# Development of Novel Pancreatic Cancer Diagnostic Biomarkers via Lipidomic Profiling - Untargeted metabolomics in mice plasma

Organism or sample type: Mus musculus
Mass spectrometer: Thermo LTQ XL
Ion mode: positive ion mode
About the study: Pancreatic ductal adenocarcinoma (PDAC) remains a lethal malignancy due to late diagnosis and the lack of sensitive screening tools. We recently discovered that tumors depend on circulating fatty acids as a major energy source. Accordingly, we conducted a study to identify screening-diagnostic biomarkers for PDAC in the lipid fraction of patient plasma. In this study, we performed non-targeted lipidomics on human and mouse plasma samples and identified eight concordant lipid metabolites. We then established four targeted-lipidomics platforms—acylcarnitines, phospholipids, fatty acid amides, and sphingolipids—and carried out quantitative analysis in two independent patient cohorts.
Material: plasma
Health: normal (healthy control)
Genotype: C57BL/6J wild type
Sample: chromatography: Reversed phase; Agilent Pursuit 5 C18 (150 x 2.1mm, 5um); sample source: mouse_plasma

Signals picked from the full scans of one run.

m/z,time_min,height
135.101,12.48,4.9e5
79.075,12.59,4.6e5
135.101,12.65,4.4e5
135.101,12.82,4.7e5
282.174,12.84,5.3e5
259.189,12.92,1.5e6
414.267,12.92,5.2e5
79.075,12.92,5.1e5
79.075,13.11,4.5e5
414.267,13.13,4.3e5
533.524,13.39,5.3e6
282.174,13.42,4.7e5
157.083,13.51,1.5e6
79.075,13.54,5.5e5
83.046,13.55,5.6e5
282.174,13.59,5.0e5
135.101,13.63,4.6e5
79.075,14.19,4.9e5
83.046,14.21,6.9e5
158.963,14.27,4.6e5
365.301,14.47,1.1e6
158.963,14.49,5.2e5
83.046,14.52,5.2e5
83.046,14.75,6.4e5
158.963,14.92,5.2e5
301.139,15.42,8.3e6
281.171,15.42,3.9e6
413.264,15.42,2.2e6
143.045,15.42,1.2e6
83.046,15.42,6.9e5
158.963,15.42,5.9e5
393.296,15.42,8.2e5
171.098,15.46,4.6e5
115.014,15.74,8.2e5
171.098,15.78,4.6e5
83.046,15.92,6.6e5
561.555,15.94,1.1e6
414.267,15.97,5.0e5
282.174,16.15,5.8e5
309.202,16.22,9.7e5
158.963,16.26,5.5e5
83.046,16.27,6.4e5
83.046,16.35,6.4e5
414.267,16.36,5.7e5
171.098,16.58,4.4e5
185.092,16.62,1.5e6
83.046,16.62,7.2e5
171.098,16.96,4.2e5
414.267,17.06,5.1e5
209.051,17.07,1.1e6
195.035,17.29,7.7e5
288.288,17.42,3.5e5
135.101,17.44,4.1e5
104.114,17.44,3.5e5
226.950,17.52,3.5e6
158.963,17.52,2.4e6
90.976,17.52,1.4e6
294.937,17.52,7.0e5
118.122,17.52,4.8e5
134.117,17.55,5.4e5
83.046,17.56,1.2e6
362.924,17.56,5.5e5
220.933,17.63,5.7e5
288.921,17.63,4.7e5
152.946,17.66,6.5e5
205.074,17.73,6.1e6
189.096,17.73,3.8e6
161.065,17.73,1.0e6
145.016,17.73,6.9e6
129.039,17.73,9.5e5
177.042,17.73,8.1e5
274.974,17.73,5.3e5
163.027,17.73,5.3e5
143.045,17.82,3.3e5
185.092,17.83,4.0e5
288.288,18.27,2.7e5
195.035,18.45,3.6e5
191.022,18.55,2.5e5
62.067,18.60,2.7e5
191.022,18.73,2.7e5
191.021,19.17,2.2e5
152.946,19.33,3.2e5
205.085,19.61,2.7e5
205.085,19.83,2.9e5
